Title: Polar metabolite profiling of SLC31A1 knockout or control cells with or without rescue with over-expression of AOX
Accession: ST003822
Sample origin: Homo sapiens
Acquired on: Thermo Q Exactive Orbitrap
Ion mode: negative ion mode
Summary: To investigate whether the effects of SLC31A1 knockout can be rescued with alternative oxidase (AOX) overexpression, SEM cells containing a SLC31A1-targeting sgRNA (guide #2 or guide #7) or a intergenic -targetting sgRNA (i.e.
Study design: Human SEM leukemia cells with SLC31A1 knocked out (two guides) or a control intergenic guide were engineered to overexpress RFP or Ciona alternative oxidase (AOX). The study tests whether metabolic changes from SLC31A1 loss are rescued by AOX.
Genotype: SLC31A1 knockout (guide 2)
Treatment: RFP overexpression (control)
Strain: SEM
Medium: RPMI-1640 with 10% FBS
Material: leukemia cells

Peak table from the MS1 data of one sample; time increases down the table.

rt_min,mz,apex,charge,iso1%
4.70,263.974,7.3e5,-,-
4.73,201.997,1.4e6,-,-
4.73,153.946,1.4e6,-,-
4.75,303.957,9.5e5,-,-
4.80,129.019,1.4e6,-,-
4.88,428.935,1.1e6,-,-
4.93,194.011,1.3e6,-,-
4.95,243.989,1.4e6,-,-
4.95,306.844,1.4e6,-,-
4.97,259.949,9.1e5,-,-
4.98,167.988,1.3e6,-,-
5.04,396.909,1.1e6,-,-
5.05,153.946,1.4e6,-,-
5.10,169.995,1.5e6,-,-
5.10,173.007,1.5e6,-,-
5.10,202.014,1.4e6,-,-
5.12,76.748,1.3e6,-,-
5.14,302.015,1.0e6,-,-
5.15,307.129,1.1e6,-,-
5.15,244.007,1.1e6,-,-
5.17,78.906,1.5e6,-,-
5.17,141.985,1.3e6,-,-
5.17,241.974,1.2e6,-,-
5.20,176.984,1.5e6,-,-
5.20,228.997,7.5e5,-,-
5.22,257.938,1.4e6,-,-
5.22,199.022,1.1e6,-,-
5.22,170.020,1.1e6,-,-
5.22,153.946,8.5e5,-,-
5.25,138.979,1.1e6,-,-
5.25,273.006,1.0e6,-,-
5.25,230.008,9.4e5,-,-
5.25,339.085,8.4e5,-,-
5.27,277.009,5.9e5,-,-
5.27,428.934,1.5e6,-,-
5.27,259.970,1.3e6,-,-
5.30,122.025,1.2e6,-,-
5.30,123.056,8.8e5,-,-
5.30,179.996,8.1e5,-,-
5.30,154.048,6.5e5,-,-
5.32,258.097,1.2e6,-,-
5.32,151.051,7.9e5,-,-
5.32,178.987,7.3e5,-,-
5.32,222.982,7.0e5,-,-
5.34,292.965,1.1e6,-,-
5.34,594.979,8.3e5,-,-
5.37,150.002,1.2e6,-,-
5.37,255.233,8.2e5,-,-
5.37,147.015,4.9e5,-,-
5.39,258.018,1.0e6,-,-
5.39,246.023,1.0e6,-,-
5.39,306.967,1.5e6,-,-
5.39,198.002,1.2e6,-,-
5.39,197.977,9.7e5,-,-
5.39,307.000,9.7e5,-,-
5.39,243.985,9.6e5,-,-
5.39,201.002,6.2e5,-,-
5.42,154.004,1.1e6,-,-
5.44,258.977,1.1e6,-,-
5.44,759.974,9.9e5,-,-
5.44,189.992,8.8e5,-,-
5.47,217.021,8.8e5,-,-
5.47,228.951,6.8e5,-,-
5.47,156.996,6.5e5,-,-
5.47,230.009,5.6e5,-,-
5.49,258.018,9.5e5,-,-
5.49,395.914,8.1e5,-,-
5.49,94.996,1.2e6,-,-
5.49,199.022,6.0e5,-,-
5.49,243.989,5.7e5,-,-
5.51,260.014,2.9e5,-,-
5.52,159.030,1.0e6,-,-
5.52,261.974,1.0e6,-,-
5.52,222.982,8.7e5,-,-
5.52,594.979,5.5e5,-,-
5.52,277.009,4.8e5,-,-
5.57,90.028,1.1e6,-,-
5.57,395.184,1.0e6,-,-
5.57,258.097,9.6e5,-,-
5.57,135.030,5.1e5,-,-
5.57,399.961,3.7e5,-,-
5.59,307.015,6.6e5,-,-
5.59,153.946,4.6e5,-,-
5.61,306.956,6.0e5,-,-
5.61,189.992,5.9e5,-,-
5.61,176.984,4.3e5,-,-
5.61,353.975,3.9e5,-,-
5.64,167.988,5.7e5,-,-
5.64,205.974,5.6e5,-,-
5.64,212.018,5.5e5,-,-
5.64,88.107,3.5e5,-,-
5.66,152.984,8.3e5,-,-
5.66,338.958,6.9e5,-,-
5.66,71.014,6.7e5,-,-
5.66,352.981,5.8e5,-,-
5.69,106.996,1.5e6,-,-
5.69,257.874,1.2e6,-,-
5.69,152.985,8.7e5,-,-
5.69,415.010,5.9e5,-,-
5.71,257.864,5.1e5,-,-
5.71,303.957,2.6e5,-,-
5.71,232.993,1.1e6,-,-
5.71,76.748,3.4e5,-,-
5.73,394.744,1.1e6,-,-
5.73,277.991,1.0e6,-,-
5.74,102.020,1.2e6,-,-
5.74,130.023,5.9e5,-,-
5.76,80.965,6.7e5,-,-
5.76,83.014,6.3e5,-,-
5.76,202.987,5.7e5,-,-
5.79,822.915,6.0e5,-,-
5.81,394.761,1.5e6,-,-
5.81,261.974,9.1e5,-,-
5.81,391.034,8.3e5,-,-
5.81,232.993,5.6e5,-,-
5.83,307.015,4.5e5,-,-
5.84,85.030,1.0e6,-,-
5.84,201.021,6.6e5,-,-
5.85,395.036,1.4e6,-,-
5.85,396.022,6.5e5,-,-
5.85,243.990,3.2e5,-,-
5.85,587.996,3.1e5,-,-
5.86,145.014,1.3e6,-,-
5.86,108.003,5.3e5,-,-
5.86,139.985,5.2e5,-,-
5.86,228.951,5.0e5,-,-
5.88,229.962,2.0e5,-,-
5.88,586.993,1.4e6,-,-
5.88,87.997,7.1e5,-,-
5.88,760.970,5.0e5,-,-
5.88,167.988,4.5e5,-,-
5.90,395.189,6.5e5,-,-
5.90,303.957,1.8e5,-,-
5.91,154.015,6.3e5,-,-
5.91,149.998,5.5e5,-,-
5.91,165.041,4.1e5,-,-
5.91,111.994,2.9e5,-,-
5.91,283.264,2.9e5,-,-
5.91,256.046,2.7e5,-,-
5.93,153.992,1.4e6,-,-
5.93,121.030,7.9e5,-,-
5.93,795.941,5.3e5,-,-
5.93,130.023,4.8e5,-,-
5.93,232.993,4.6e5,-,-
5.93,306.842,2.2e5,-,-
5.96,153.992,1.5e6,-,-
5.96,395.171,1.2e6,-,-
5.96,258.091,7.8e5,-,-
5.96,152.985,7.3e5,-,-
5.96,164.018,5.7e5,-,-
5.96,415.010,3.6e5,-,-
5.96,123.009,3.6e5,-,-
5.96,287.041,3.3e5,-,-
5.96,137.036,3.1e5,-,-
5.98,395.756,2.4e5,-,-
5.98,90.028,1.1e6,-,-
5.98,760.971,3.2e5,-,-
5.98,105.019,2.9e5,-,-
6.01,759.974,7.7e5,-,-
6.01,258.977,3.9e5,-,-
6.03,134.007,5.4e5,-,-
6.03,822.914,5.0e5,-,-
6.03,286.920,3.9e5,-,-
6.06,149.998,3.8e5,-,-
6.06,182.995,3.3e5,-,-
6.06,230.995,3.1e5,-,-
6.06,307.128,2.7e5,-,-
6.06,273.999,2.5e5,-,-
6.08,458.909,4.2e5,-,-
6.08,429.936,3.1e5,-,-
6.08,351.011,1.9e5,-,-
6.08,152.985,6.9e5,-,-
6.08,257.873,6.6e5,-,-
6.08,157.124,2.3e5,-,-
6.11,258.977,4.8e5,-,-
6.11,153.067,4.4e5,-,-
6.11,261.062,2.7e5,-,-
6.11,76.748,2.5e5,-,-
6.13,307.003,7.2e5,-,-
6.13,259.970,5.5e5,-,-
6.13,156.001,4.1e5,-,-
6.13,123.057,3.6e5,-,-
6.13,153.946,2.8e5,-,-
6.15,277.994,8.4e5,-,-
6.15,306.957,4.3e5,-,-
6.15,229.962,2.0e5,-,-
6.15,152.985,7.8e5,-,-
6.15,261.974,7.6e5,-,-
6.15,214.987,4.4e5,-,-
6.15,136.040,3.4e5,-,-
6.18,352.981,3.5e5,-,-
6.18,88.106,3.0e5,-,-
6.20,277.991,9.1e5,-,-
6.22,395.050,8.5e5,-,-
6.23,106.996,8.5e5,-,-
6.23,87.997,7.3e5,-,-
6.23,307.003,7.0e5,-,-
6.23,154.996,5.7e5,-,-
6.23,124.987,3.8e5,-,-
6.23,307.129,2.7e5,-,-
